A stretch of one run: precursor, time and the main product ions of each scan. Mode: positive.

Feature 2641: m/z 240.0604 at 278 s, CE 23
s (50-100%):
240.060
m (15-50%):
56.919, 98.092, 183.891, 185.856

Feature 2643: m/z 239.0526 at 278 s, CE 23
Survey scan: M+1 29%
s (50-100%):
202.066, 225.043
m (15-50%):
53.060, 67.985, 98.884, 161.110, 173.971

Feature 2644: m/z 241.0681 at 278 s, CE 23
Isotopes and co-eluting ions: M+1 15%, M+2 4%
s (50-100%):
108.092, 150.898, 163.917, 196.073

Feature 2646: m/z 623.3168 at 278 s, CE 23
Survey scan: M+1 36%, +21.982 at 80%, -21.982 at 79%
s (50-100%):
184.073, 623.316
m (15-50%):
443.254
w (0-15%):
185.077, 265.008, 283.019, 341.305, 360.112, 421.751, 605.307

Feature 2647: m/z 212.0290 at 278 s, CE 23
s (50-100%):
54.099, 58.338, 60.975, 68.334, 80.162, 92.374, 135.419

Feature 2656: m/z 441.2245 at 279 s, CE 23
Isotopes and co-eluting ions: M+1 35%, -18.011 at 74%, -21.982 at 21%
s (50-100%):
441.225
w (0-15%):
294.248, 370.942

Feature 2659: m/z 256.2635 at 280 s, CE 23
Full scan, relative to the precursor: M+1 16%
s (50-100%):
256.263

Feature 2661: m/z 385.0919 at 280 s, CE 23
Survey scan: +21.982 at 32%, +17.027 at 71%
s (50-100%):
385.092
w (0-15%):
57.900, 193.946, 245.158, 341.664, 359.076, 378.868

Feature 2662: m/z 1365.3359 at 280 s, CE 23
s (50-100%):
1348.312
w (0-15%):
193.050, 202.066, 385.092, 577.137, 578.137, 770.176, 771.181, 1347.318, 1349.328

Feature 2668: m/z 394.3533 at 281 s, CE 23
s (50-100%):
63.925, 73.020, 202.089

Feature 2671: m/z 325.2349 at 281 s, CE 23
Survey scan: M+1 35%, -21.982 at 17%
s (50-100%):
325.235
w (0-15%):
70.987, 202.066, 202.089, 222.910

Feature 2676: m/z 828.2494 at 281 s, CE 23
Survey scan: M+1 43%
s (50-100%):
811.223
w (0-15%):
149.024, 193.050, 235.097, 812.230

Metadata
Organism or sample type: Homo sapiens
Instrument: Thermo Orbitrap Exploris 240
Preparation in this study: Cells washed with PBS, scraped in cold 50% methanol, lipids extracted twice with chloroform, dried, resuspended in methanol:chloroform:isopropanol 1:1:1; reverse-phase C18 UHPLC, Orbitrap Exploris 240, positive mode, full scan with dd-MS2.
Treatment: mock infection
Time: 48 hours post infection
Strain: HFF-hTERT fibroblasts
Material: cultured fibroblast cells
Run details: infection status: Uninfected
Project: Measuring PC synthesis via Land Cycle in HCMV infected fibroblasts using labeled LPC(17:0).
